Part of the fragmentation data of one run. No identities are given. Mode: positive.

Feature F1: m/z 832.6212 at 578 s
158.961  2 | 161.135  2 | 175.144  2 | 184.076  2 | 226.956  3 | 364.266  2 | 369.349  3 | 405.263  2 | 432.273  2 | 435.291  2 | 447.295  2 | 448.255  2 | 449.261  2 | 465.246  2 | 480.295  2 | 761.542  2 | 761.587  2 | 767.606  2 | 798.558  2 | 828.634  2 | 828.677  3 | 829.530  5 | 829.611  5 | 830.545  5 | 830.588  6 | 830.649  6 | 830.700  2 | 832.624  100

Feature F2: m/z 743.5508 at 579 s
239.119  5 | 241.145  5 | 335.173  4 | 343.214  4 | 348.209  5 | 349.136  6 | 349.197  54 | 350.200  11 | 359.224  4 | 361.233  100 | 362.233  20 | 363.201  4 | 363.242  4 | 367.331  4 | 379.172  10 | 395.309  4 | 415.288  5 | 605.443  9 | 607.468  10 | 608.441  4 | 609.488  8 | 727.457  6 | 727.507  8 | 740.529  6 | 740.645  5 | 741.545  70 | 741.629  7 | 743.551  76

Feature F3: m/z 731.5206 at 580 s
184.074  2 | 316.189  3 | 335.179  4 | 348.210  4 | 349.196  100 | 350.199  20 | 351.200  3 | 369.241  5 | 433.296  5 | 728.502  4 | 728.582  3 | 729.385  2 | 729.506  13 | 729.624  7 | 731.521  78

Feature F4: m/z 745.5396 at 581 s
335.181  5 | 343.225  4 | 348.241  4 | 349.194  79 | 350.200  14 | 351.197  4 | 361.231  60 | 362.236  13 | 363.213  3 | 364.201  3 | 365.197  3 | 367.336  3 | 369.359  5 | 379.172  21 | 381.183  3 | 383.320  3 | 395.298  3 | 607.462  6 | 609.482  11 | 610.487  5 | 716.593  7 | 727.495  4 | 741.536  6 | 742.537  11 | 742.635  4 | 743.390  3 | 743.543  42 | 745.533  100

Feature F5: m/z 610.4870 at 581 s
110.104  3 | 147.119  3 | 161.123  5 | 187.152  3 | 203.180  5 | 205.116  3 | 223.132  8 | 224.132  3 | 225.146  58 | 226.149  13 | 227.157  3 | 239.089  25 | 239.128  10 | 240.075  3 | 240.129  12 | 241.043  4 | 241.139  39 | 242.142  4 | 283.242  3 | 328.194  3 | 554.428  3 | 607.270  3 | 607.345  3 | 607.469  28 | 607.585  4 | 608.469  25 | 608.581  4 | 610.488  100

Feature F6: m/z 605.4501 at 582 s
223.128  5 | 225.107  6 | 225.146  3 | 237.072  2 | 237.108  3 | 239.124  100 | 240.098  2 | 240.127  12 | 241.102  2 | 241.136  6 | 603.436  3 | 605.449  42

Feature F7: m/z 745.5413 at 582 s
147.115  6 | 161.133  4 | 319.180  4 | 335.172  5 | 348.232  7 | 349.195  81 | 350.202  19 | 359.229  4 | 361.166  10 | 361.232  83 | 362.200  6 | 362.237  17 | 363.230  5 | 369.351  8 | 379.160  24 | 566.484  4 | 607.454  8 | 609.469  9 | 610.488  5 | 612.521  7 | 690.471  4 | 716.589  10 | 717.593  9 | 741.557  5 | 742.545  13 | 742.657  5 | 743.553  64 | 745.542  100

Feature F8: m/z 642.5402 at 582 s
151.133  2 | 194.997  2 | 256.161  2 | 261.077  2 | 265.081  3 | 269.174  2 | 271.080  2 | 271.121  2 | 276.098  2 | 277.102  4 | 313.266  2 | 349.258  2 | 433.229  4 | 574.406  2 | 574.490  4 | 575.495  4 | 575.532  3 | 583.462  2 | 611.551  2 | 612.464  2 | 614.554  2 | 626.513  2 | 639.438  3 | 639.505  6 | 640.493  6 | 640.547  4 | 640.624  2 | 642.539  100

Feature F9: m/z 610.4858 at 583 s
165.093  6 | 201.158  8 | 218.168  18 | 223.126  31 | 224.136  12 | 225.147  71 | 226.149  16 | 227.121  10 | 236.224  7 | 237.111  10 | 239.088  31 | 239.131  31 | 240.082  18 | 240.129  24 | 241.064  7 | 241.107  22 | 241.139  37 | 242.131  8 | 257.230  7 | 311.246  6 | 367.342  7 | 607.278  6 | 607.314  9 | 607.394  11 | 607.467  77 | 608.362  11 | 608.467  66 | 610.484  100

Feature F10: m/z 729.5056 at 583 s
184.074  7 | 225.107  3 | 314.172  3 | 335.181  2 | 348.216  2 | 349.197  86 | 350.201  14 | 351.210  2 | 364.276  2 | 542.490  2 | 543.496  3 | 593.461  5 | 595.463  3 | 666.470  2 | 667.480  3 | 726.560  4 | 727.524  5 | 727.609  7 | 729.505  100

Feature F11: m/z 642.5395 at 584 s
180.138  3 | 204.109  2 | 239.055  4 | 262.222  2 | 265.096  3 | 271.079  4 | 272.097  6 | 276.081  2 | 327.230  4 | 333.136  3 | 349.208  4 | 367.353  2 | 390.335  3 | 573.431  3 | 574.515  9 | 575.479  2 | 575.517  4 | 611.408  3 | 639.423  4 | 639.458  4 | 639.549  4 | 639.660  3 | 640.374  3 | 640.428  5 | 640.485  6 | 640.520  9 | 640.611  3 | 642.544  100

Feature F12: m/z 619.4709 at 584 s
95.086  4 | 225.118  6 | 236.209  4 | 237.109  6 | 239.037  4 | 239.124  100 | 240.098  6 | 240.129  16 | 251.076  9 | 251.096  8 | 253.066  4 | 253.103  35 | 254.133  7 | 260.234  8 | 289.942  4 | 393.967  5 | 415.978  4 | 455.992  6 | 475.980  4 | 477.975  6 | 540.003  21 | 541.017  4 | 558.008  4 | 616.576  5 | 617.155  3 | 617.468  5 | 617.487  6 | 619.468  48

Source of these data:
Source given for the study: animalia
MS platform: maXis
Preparation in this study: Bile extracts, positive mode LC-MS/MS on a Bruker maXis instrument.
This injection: material: intestine; method: positive mode LC-MS/MS, maXis
Project: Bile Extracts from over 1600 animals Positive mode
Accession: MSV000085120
